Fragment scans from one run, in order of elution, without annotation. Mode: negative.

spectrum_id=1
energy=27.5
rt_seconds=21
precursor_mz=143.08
Product m/z|RelativeIntensity
81.13|2
83.05|1
86.96|1
97.24|1
98.96|5
100.02|1
112.93|1
114.11|3
124.94|5
143.03|100
//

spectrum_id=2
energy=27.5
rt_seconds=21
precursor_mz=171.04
Product m/z|RelativeIntensity
59.03|2
74.97|1
96.89|1
98.87|1
101.09|3
106.00|2
107.18|1
111.14|2
125.19|5
126.13|4
127.13|31
143.14|2
152.11|3
153.01|21
154.02|3
171.08|100
//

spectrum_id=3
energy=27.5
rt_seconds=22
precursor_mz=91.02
Product m/z|RelativeIntensity
59.02|5
70.96|6
88.90|3
90.88|100
//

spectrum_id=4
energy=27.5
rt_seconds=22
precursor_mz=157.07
Product m/z|RelativeIntensity
58.87|1
98.94|1
111.01|1
112.99|9
139.05|5
140.16|1
157.01|100
//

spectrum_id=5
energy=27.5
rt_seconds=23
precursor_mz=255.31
Product m/z|RelativeIntensity
184.14|3
211.04|22
236.78|100
238.05|17
255.21|27
//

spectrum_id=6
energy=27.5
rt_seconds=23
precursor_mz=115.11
Product m/z|RelativeIntensity
58.97|1
70.84|1
96.95|2
115.00|100
//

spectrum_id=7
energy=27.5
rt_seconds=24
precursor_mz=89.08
Product m/z|RelativeIntensity
60.04|1
88.83|100
//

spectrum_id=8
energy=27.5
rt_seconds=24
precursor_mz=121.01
Product m/z|RelativeIntensity
76.94|6
93.05|1
120.93|100
//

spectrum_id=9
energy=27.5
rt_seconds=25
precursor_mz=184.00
Product m/z|RelativeIntensity
57.04|10
69.09|12
89.05|28
100.86|32
108.89|18
110.11|6
113.10|10
120.94|10
122.88|13
125.24|6
139.03|100
139.80|21
140.99|9
151.13|9
153.18|7
155.16|9
165.00|55
166.19|9
//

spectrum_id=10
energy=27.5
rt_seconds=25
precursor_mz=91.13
Product m/z|RelativeIntensity
58.89|5
70.89|6
74.96|1
88.97|2
90.93|100
//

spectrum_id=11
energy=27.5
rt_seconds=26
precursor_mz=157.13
Product m/z|RelativeIntensity
71.08|1
85.11|1
95.14|1
101.13|1
111.02|2
112.31|3
112.97|11
126.87|2
129.03|2
139.10|4
157.02|100
//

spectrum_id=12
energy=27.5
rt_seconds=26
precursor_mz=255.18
Product m/z|RelativeIntensity
98.13|5
136.86|5
166.80|2
192.19|5
193.22|3
198.71|3
211.11|10
212.24|5
234.32|4
235.85|12
237.01|100
237.97|27
240.90|3
245.04|4
246.11|15
247.11|7
255.15|29
//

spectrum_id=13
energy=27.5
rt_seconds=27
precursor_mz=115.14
Product m/z|RelativeIntensity
58.97|1
70.99|2
96.89|2
114.98|100
//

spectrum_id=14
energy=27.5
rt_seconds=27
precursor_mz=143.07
Product m/z|RelativeIntensity
96.99|1
99.03|8
112.99|1
125.00|6
143.04|100
//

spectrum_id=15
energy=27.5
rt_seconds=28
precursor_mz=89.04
Product m/z|RelativeIntensity
87.92|6
88.93|100
//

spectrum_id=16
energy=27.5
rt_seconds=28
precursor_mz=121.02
Product m/z|RelativeIntensity
76.99|4
120.95|100
//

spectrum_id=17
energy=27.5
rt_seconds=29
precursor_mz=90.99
Product m/z|RelativeIntensity
59.03|3
70.96|5
88.92|3
90.98|100
//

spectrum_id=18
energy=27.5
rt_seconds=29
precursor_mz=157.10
Product m/z|RelativeIntensity
97.12|1
99.04|1
100.90|1
110.96|1
112.87|10
114.90|1
123.85|1
128.28|1
138.14|2
139.02|8
141.98|1
157.05|100
//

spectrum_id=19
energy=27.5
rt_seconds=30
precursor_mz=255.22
Product m/z|RelativeIntensity
99.11|5
110.81|13
119.93|3
141.20|3
159.86|2
182.70|4
193.02|4
207.05|4
210.92|18
232.15|3
232.98|7
235.82|8
236.87|100
237.99|9
238.96|4
246.04|7
255.27|39
//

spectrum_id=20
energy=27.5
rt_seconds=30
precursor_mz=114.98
Product m/z|RelativeIntensity
58.93|1
70.95|2
97.06|2
114.99|100
//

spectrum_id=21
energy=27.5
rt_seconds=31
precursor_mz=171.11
Product m/z|RelativeIntensity
78.63|1
94.95|1
108.92|3
111.81|3
124.11|1
124.97|4
125.94|5
127.03|27
127.95|1
152.05|5
152.96|15
153.89|1
155.05|1
171.12|100
//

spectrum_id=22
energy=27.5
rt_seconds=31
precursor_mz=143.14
Product m/z|RelativeIntensity
70.93|1
86.99|1
99.05|3
110.88|1
112.91|2
115.05|1
124.02|1
125.01|6
143.03|100
//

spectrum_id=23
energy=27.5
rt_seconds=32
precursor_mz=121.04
Product m/z|RelativeIntensity
76.99|2
120.91|100
//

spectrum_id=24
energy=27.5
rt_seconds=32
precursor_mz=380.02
Product m/z|RelativeIntensity
158.99|10
176.95|3
180.94|3
263.98|4
281.98|100
283.16|7
361.95|15
363.06|3
//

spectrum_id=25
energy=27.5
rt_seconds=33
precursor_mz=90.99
Product m/z|RelativeIntensity
58.99|4
71.00|9
74.95|1
89.13|1
90.97|100
//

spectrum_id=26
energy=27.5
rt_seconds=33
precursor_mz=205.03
Product m/z|RelativeIntensity
124.97|100
161.03|3
187.02|81
//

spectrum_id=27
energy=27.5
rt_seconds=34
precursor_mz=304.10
Product m/z|RelativeIntensity
112.99|9
146.03|20
156.90|44
173.03|3
204.82|3
242.13|11
285.24|15
286.08|100
//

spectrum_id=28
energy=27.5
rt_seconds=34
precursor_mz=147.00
Product m/z|RelativeIntensity
129.01|100
146.92|7
//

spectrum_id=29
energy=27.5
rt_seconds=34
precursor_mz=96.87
Product m/z|RelativeIntensity
79.07|1
96.96|100
//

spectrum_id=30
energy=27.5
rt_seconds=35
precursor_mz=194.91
Product m/z|RelativeIntensity
96.90|6
176.93|100
//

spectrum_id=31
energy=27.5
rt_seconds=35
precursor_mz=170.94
Product m/z|RelativeIntensity
78.88|100
152.94|3
170.95|5
//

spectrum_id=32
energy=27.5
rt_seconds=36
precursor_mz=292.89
Product m/z|RelativeIntensity
194.99|100
//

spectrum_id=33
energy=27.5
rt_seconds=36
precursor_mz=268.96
Product m/z|RelativeIntensity
170.91|100
251.00|3
//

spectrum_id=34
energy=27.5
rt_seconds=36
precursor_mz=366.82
Product m/z|RelativeIntensity
268.90|100
//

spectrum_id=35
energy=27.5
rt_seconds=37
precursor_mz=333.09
Product m/z|RelativeIntensity
152.85|100
153.97|2
241.01|58
242.04|3
//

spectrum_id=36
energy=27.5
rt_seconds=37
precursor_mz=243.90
Product m/z|RelativeIntensity
96.91|4
145.99|100
181.97|3
//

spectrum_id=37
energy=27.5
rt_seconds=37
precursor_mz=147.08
Product m/z|RelativeIntensity
101.98|6
127.89|100
129.00|5
146.97|5
//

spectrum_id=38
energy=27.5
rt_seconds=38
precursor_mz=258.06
Product m/z|RelativeIntensity
171.07|100
239.05|6
//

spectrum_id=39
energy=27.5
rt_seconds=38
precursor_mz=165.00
Product m/z|RelativeIntensity
74.96|7
84.95|2
99.04|2
123.96|3
129.00|37
146.94|100
165.04|10
//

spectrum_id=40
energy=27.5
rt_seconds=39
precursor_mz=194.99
Product m/z|RelativeIntensity
99.07|5
128.89|100
158.96|15
176.96|33
//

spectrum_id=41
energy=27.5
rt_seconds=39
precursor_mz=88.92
Product m/z|RelativeIntensity
88.20|15
89.09|100
//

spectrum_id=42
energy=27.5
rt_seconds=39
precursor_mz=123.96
Product m/z|RelativeIntensity
124.10|100
//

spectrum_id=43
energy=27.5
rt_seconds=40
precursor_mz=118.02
Product m/z|RelativeIntensity
74.02|7
117.92|100
//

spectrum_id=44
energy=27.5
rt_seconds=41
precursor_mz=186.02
Product m/z|RelativeIntensity
91.12|15
92.10|30
93.04|25
116.01|19
117.07|14
118.06|22
121.93|13
122.96|18
124.04|46
134.97|10
136.08|14
145.85|16
146.99|45
147.99|57
149.05|17
166.04|53
167.01|100
168.09|43
//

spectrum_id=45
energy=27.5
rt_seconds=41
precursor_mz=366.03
Product m/z|RelativeIntensity
113.04|4
118.95|3
130.97|2
143.01|6
160.99|4
179.02|100
180.04|4
183.99|3
184.98|19
186.10|31
246.21|6
275.97|8
280.34|3
281.11|3
302.87|2
306.03|6
320.90|3
348.06|4
//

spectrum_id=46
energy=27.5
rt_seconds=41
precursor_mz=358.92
Product m/z|RelativeIntensity
130.78|11
170.87|60
171.96|21
179.01|25
219.11|20
220.93|50
239.25|24
242.01|59
272.82|58
273.91|100
275.00|34
276.00|26
289.03|16
297.16|31
298.04|13
302.99|13
314.01|16
314.88|20
//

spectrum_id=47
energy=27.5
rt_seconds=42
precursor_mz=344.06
Product m/z|RelativeIntensity
164.09|100
//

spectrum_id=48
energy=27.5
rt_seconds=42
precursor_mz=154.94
Product m/z|RelativeIntensity
108.96|81
136.14|5
136.95|18
154.94|100
//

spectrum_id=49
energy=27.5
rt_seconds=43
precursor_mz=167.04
Product m/z|RelativeIntensity
123.95|37
125.00|2
166.95|100
//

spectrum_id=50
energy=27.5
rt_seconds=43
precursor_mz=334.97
Product m/z|RelativeIntensity
166.97|100
//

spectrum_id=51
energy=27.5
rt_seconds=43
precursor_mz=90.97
Product m/z|RelativeIntensity
59.01|3
71.03|4
89.08|4
90.96|100
//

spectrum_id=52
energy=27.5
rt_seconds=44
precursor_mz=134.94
Product m/z|RelativeIntensity
90.94|100
135.09|5
//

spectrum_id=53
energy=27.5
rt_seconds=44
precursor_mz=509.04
Product m/z|RelativeIntensity
166.94|100
//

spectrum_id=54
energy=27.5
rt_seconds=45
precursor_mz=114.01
Product m/z|RelativeIntensity
114.10|100
//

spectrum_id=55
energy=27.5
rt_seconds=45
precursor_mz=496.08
Product m/z|RelativeIntensity
153.99|100
161.01|10
179.10|6
280.94|4
340.40|3
341.01|12
//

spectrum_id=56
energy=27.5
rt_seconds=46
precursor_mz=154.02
Product m/z|RelativeIntensity
93.11|1
107.94|1
108.97|2
110.03|1
118.03|1
136.05|18
137.03|18
153.98|100
//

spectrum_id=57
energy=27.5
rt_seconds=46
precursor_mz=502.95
Product m/z|RelativeIntensity
179.00|11
221.01|20
262.31|3
262.97|10
280.84|28
400.95|3
425.10|100
442.94|3
466.98|4
484.89|66
//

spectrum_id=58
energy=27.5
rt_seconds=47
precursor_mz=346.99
Product m/z|RelativeIntensity
211.00|100
//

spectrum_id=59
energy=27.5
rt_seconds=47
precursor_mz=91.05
Product m/z|RelativeIntensity
58.92|2
71.02|3
89.05|2
91.09|100
//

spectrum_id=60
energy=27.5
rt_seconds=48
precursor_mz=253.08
Product m/z|RelativeIntensity
86.93|5
89.03|25
91.04|11
100.94|44
106.64|3
113.05|28
118.97|37
125.01|4
130.93|12
142.93|42
148.94|7
150.94|13
160.93|52
178.96|100
233.99|2
//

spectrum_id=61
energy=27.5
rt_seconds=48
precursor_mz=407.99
Product m/z|RelativeIntensity
137.04|3
153.99|100
//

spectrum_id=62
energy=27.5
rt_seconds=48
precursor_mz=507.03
Product m/z|RelativeIntensity
253.07|100
//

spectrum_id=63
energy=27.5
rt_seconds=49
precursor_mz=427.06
Product m/z|RelativeIntensity
131.06|4
173.15|100
//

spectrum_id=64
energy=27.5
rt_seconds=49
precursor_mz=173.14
Product m/z|RelativeIntensity
112.98|3
128.99|3
131.03|100
155.02|6
173.04|28
//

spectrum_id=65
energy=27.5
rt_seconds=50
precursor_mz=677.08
Product m/z|RelativeIntensity
221.15|4
281.09|3
323.21|4
340.91|44
383.20|3
424.99|17
442.96|2
485.08|4
503.13|100
//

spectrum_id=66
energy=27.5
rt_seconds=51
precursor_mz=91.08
Product m/z|RelativeIntensity
58.93|5
70.91|8
88.89|3
90.98|100
//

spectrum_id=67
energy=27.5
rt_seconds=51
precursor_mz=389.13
Product m/z|RelativeIntensity
121.98|2
164.96|50
285.13|36
328.00|17
328.94|2
372.06|100
//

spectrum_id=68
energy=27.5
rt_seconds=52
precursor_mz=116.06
Product m/z|RelativeIntensity
116.11|100
//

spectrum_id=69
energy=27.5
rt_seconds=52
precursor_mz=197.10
Product m/z|RelativeIntensity
110.05|3
133.94|15
152.16|2
153.94|100
154.96|5
164.98|34
178.03|8
178.99|3
//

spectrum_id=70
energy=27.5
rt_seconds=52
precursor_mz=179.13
Product m/z|RelativeIntensity
77.01|4
80.93|3
87.05|1
89.03|4
99.02|1
106.28|1
116.19|2
118.86|3
130.94|2
134.11|2
135.16|7
135.98|47
137.00|2
142.98|7
150.10|7
151.08|24
161.01|27
179.07|100
//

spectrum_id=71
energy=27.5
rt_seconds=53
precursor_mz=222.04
Product m/z|RelativeIntensity
63.98|4
78.87|86
141.97|6
157.92|4
177.03|2
178.06|5
179.99|100
181.04|2
203.93|6
//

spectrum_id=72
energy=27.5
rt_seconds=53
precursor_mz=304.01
Product m/z|RelativeIntensity
96.98|2
109.97|100
176.06|5
193.04|5
206.07|14
209.99|2
224.03|12
//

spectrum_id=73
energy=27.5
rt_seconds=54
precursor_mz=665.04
Product m/z|RelativeIntensity
220.88|2
304.10|3
323.04|5
340.93|35
358.88|2
359.51|2
383.14|32
424.95|48
442.92|17
503.08|11
545.29|3
562.88|6
587.07|92
604.90|4
629.08|4
646.90|100
//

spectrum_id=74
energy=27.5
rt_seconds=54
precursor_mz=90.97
Product m/z|RelativeIntensity
59.00|5
71.04|9
88.98|4
90.93|100
//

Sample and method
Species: Rattus norvegicus
MS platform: Thermo Q Exactive Orbitrap
Method: negative mode, reversed phase C18-PFP
Material: brain tissue
Run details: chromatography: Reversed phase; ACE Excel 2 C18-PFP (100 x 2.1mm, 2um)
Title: Cocaine administration and withdrawal
